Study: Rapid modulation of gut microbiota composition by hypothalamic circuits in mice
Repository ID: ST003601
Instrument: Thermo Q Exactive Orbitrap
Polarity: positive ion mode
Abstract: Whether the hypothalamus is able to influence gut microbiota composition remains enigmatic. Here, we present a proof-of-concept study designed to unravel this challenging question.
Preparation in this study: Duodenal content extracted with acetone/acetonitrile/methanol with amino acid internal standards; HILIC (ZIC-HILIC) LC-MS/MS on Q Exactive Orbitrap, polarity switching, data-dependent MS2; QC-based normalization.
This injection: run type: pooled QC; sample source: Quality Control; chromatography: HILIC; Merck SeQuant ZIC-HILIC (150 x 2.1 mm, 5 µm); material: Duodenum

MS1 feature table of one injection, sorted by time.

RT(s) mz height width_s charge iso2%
69 169.1335 9.8e4 14 - -
69 167.1178 9.5e4 86 - -
73 217.1181 3.4e5 17 - -
73 114.0913 2.3e5 34 - -
73 150.0913 1.5e5 10 - -
73 130.0611 1.3e5 14 - -
73 88.1120 1.2e5 27 - -
73 156.1018 5.9e4 23 - -
73 150.1278 4.4e4 14 - -
76 88.0393 9.6e5 24 - -
76 122.0964 6.9e5 30 1 -
76 146.0963 4.7e5 10 - -
76 71.0604 3.3e5 10 - -
76 174.1276 3.0e5 24 - -
76 123.0852 2.4e5 20 - -
76 268.1903 1.7e5 10 - -
76 111.0917 1.2e5 17 - -
76 112.0869 6.3e4 20 - -
79 158.0963 1.1e6 13 - -
79 228.1591 5.6e5 13 - -
79 180.1017 4.7e5 13 - -
79 62.0603 3.7e5 24 - -
79 305.1856 3.1e5 10 - -
79 516.2987 3.1e5 17 1 -
79 212.1643 2.8e5 10 - -
79 303.1689 2.6e5 13 - -
79 371.2425 2.4e5 13 - -
79 287.1960 2.4e5 23 - -
79 353.2317 2.2e5 13 - -
79 126.0913 2.1e5 50 - -
79 389.2528 1.9e5 13 - -
79 335.1961 1.7e5 24 - -
79 196.0967 1.5e5 20 - -
79 480.2773 1.4e5 17 - -
79 154.0861 1.3e5 40 - -
79 214.1437 1.2e5 30 - -
79 100.1120 9.0e4 118 - -
79 170.0632 9.0e4 13 - -
79 335.2210 8.8e4 13 - -
79 166.1225 7.9e4 17 - -
79 137.0709 5.0e4 20 - -
79 94.0621 3.9e4 40 - -
82 242.1384 1.2e6 13 - -
82 104.0705 1.1e6 101 - -
82 245.0951 8.7e5 13 - -
82 256.1540 4.4e5 23 - -
82 105.0423 4.2e5 13 - -
82 79.9898 3.0e5 17 - -
82 174.1124 2.8e5 13 - -
82 339.2525 2.1e5 10 - -
82 129.1020 1.8e5 13 - -
82 268.1541 1.8e5 17 - -
82 144.0807 1.4e5 10 - -
82 294.2272 8.1e4 155 - -
82 222.1487 5.9e4 103 - -
82 181.0971 4.7e4 23 - -
82 117.1022 4.5e4 20 - -
82 151.0866 4.4e4 17 - -
82 95.0635 4.4e4 17 - -
82 97.0760 4.4e4 111 - -
86 151.0964 1.1e6 16 - -
86 137.0457 1.0e6 105 1 -
86 168.1229 8.1e5 16 - -
86 108.0682 6.2e5 145 1 -
86 346.1788 6.0e5 13 - -
86 64.0160 4.3e5 17 - -
86 258.1698 3.4e5 13 - -
86 186.1124 3.1e5 10 - -
86 288.1551 1.7e5 13 - -
86 81.0423 1.1e5 36 - -
86 134.0811 9.7e4 30 - -
86 182.0812 9.1e4 56 - -
86 369.3512 8.7e4 17 - -
86 70.0652 8.3e4 277 - -
86 203.1390 5.9e4 108 - -
89 256.1752 1.4e6 17 - -
89 328.2225 1.1e6 17 - -
89 238.1436 1.1e6 20 - -
89 245.1493 1.1e6 13 - -
89 356.2538 1.1e6 13 - -
89 239.1486 1.1e6 13 - -
89 60.0447 1.0e6 82 - -
89 372.2488 1.0e6 16 - -
89 160.0967 9.3e5 17 - -
89 360.1945 9.2e5 13 - -
89 300.2013 8.7e5 13 - -
89 424.3052 7.9e5 20 1 -
89 376.1894 7.5e5 10 - -
89 273.1805 5.6e5 10 - -
89 270.1697 5.0e5 20 - -
89 358.2329 4.7e5 33 1 -
89 231.1337 4.6e5 17 - -
89 358.1789 4.5e5 13 - -
89 83.0581 4.0e5 69 - -
89 212.1280 3.8e5 17 - -
89 441.3070 3.1e5 13 - -
89 483.3513 2.8e5 10 - -
89 146.0812 2.2e5 13 - -
89 390.2049 2.0e5 13 - -
89 158.0811 2.0e5 13 - -
89 204.1231 1.1e5 16 - -
89 142.0863 8.8e4 86 - -
89 167.0813 6.9e4 40 - -
92 119.0605 1.1e6 20 - -
92 79.0412 1.0e6 13 - -
92 344.2274 8.3e5 13 - -
92 132.0655 6.0e5 10 - -
92 112.0757 4.5e5 13 - -
92 80.0493 4.0e5 13 - -
92 115.0501 2.7e5 13 - -
92 243.1701 2.5e5 10 - -
92 439.2910 2.0e5 13 - -
92 89.0709 1.5e5 17 - -
92 358.2775 1.1e5 16 - -
92 400.3227 1.0e5 16 - -
92 355.2836 4.6e4 23 - -
96 314.2070 1.1e6 13 - -
96 217.1182 4.0e5 13 - -
96 443.2860 3.7e5 13 - -
96 325.2117 3.4e5 13 - -
96 206.0675 3.2e5 13 - -
96 401.2383 2.9e5 17 - -
99 246.1520 1.5e6 13 - -
99 385.2440 1.4e6 13 1 -
99 302.1707 7.4e5 13 - -
99 388.2536 5.9e5 13 - -
99 152.1070 5.5e5 16 - -
99 83.0577 5.2e5 52 - -
99 401.1850 4.4e5 10 - -
99 377.2277 3.7e5 16 - -
99 344.2174 3.5e5 16 - -
99 230.1650 2.5e5 13 - -
99 170.1174 2.3e5 36 - -
99 802.6759 2.3e5 10 - -
99 340.2226 2.2e5 13 - -
99 229.1545 1.7e5 26 - -
99 250.1591 1.6e5 13 - -
99 498.3280 1.5e5 13 - -
99 128.1070 1.2e5 63 - -
99 299.1387 1.1e5 23 - -
99 318.1731 8.9e4 16 - -
102 187.1076 1.5e6 13 - -
102 340.0845 1.4e6 13 1 -
102 139.0501 1.4e6 10 - -
102 256.1024 1.1e6 10 - -
102 427.2911 1.1e6 13 - -
102 357.1110 1.0e6 13 - -
102 417.2160 1.0e6 10 - -
102 542.3543 9.6e5 10 - -
102 227.1752 4.5e5 13 - -
102 193.1587 3.7e5 20 - -
102 164.0930 3.5e5 10 - -
102 255.0649 2.6e5 20 - -
102 198.1124 2.5e5 13 - -
102 400.2436 1.6e5 13 - -
105 484.3629 4.0e5 20 1 -
105 348.1581 2.4e5 20 - -
105 479.2495 2.3e5 16 - -
105 328.1860 1.4e5 29 - -
109 261.1442 1.1e6 13 - -
109 346.1967 1.0e6 13 - -
109 376.1532 9.9e5 10 - -
109 178.0895 5.1e5 13 - -
109 432.2799 2.9e5 20 - -
109 290.1165 2.2e5 13 - -
109 83.0404 2.0e5 59 - -
109 326.2069 1.4e5 13 - -
109 243.1336 1.1e5 13 - -
109 81.0251 4.3e4 98 - -
112 481.3269 1.5e6 13 - -
112 291.1546 9.3e5 10 - -
112 154.0498 7.7e5 13 - -
112 245.1493 4.9e5 13 - -
112 114.0550 4.8e5 10 - -
112 184.0967 4.6e5 13 - -
112 227.1388 3.2e5 13 - -
112 247.1285 3.0e5 13 - -
112 390.2350 2.9e5 13 - -
112 127.0865 2.6e5 68 - -
112 272.1313 1.9e5 13 - -
112 185.0920 1.7e5 13 - -
112 316.1321 1.7e5 10 - -
112 102.0549 1.5e5 20 - -
112 83.0812 1.4e5 42 - -
112 416.2104 1.4e5 10 - -
112 214.1073 1.0e5 13 - -
112 111.0917 4.6e4 160 - -
112 280.2632 4.0e4 33 - -
115 208.0637 1.4e6 10 - -
115 286.1757 1.0e6 10 - -
115 176.0375 6.9e5 13 - -
115 316.1863 6.6e5 10 - -
115 360.1945 6.2e5 13 - -
115 88.0757 4.4e5 91 - -
115 224.0764 3.3e5 13 - -
115 290.1417 3.3e5 20 - -
115 234.1850 3.3e5 13 - -
115 277.1217 3.2e5 13 - -
115 358.1966 3.1e5 16 - -
115 415.2544 2.7e5 26 - -
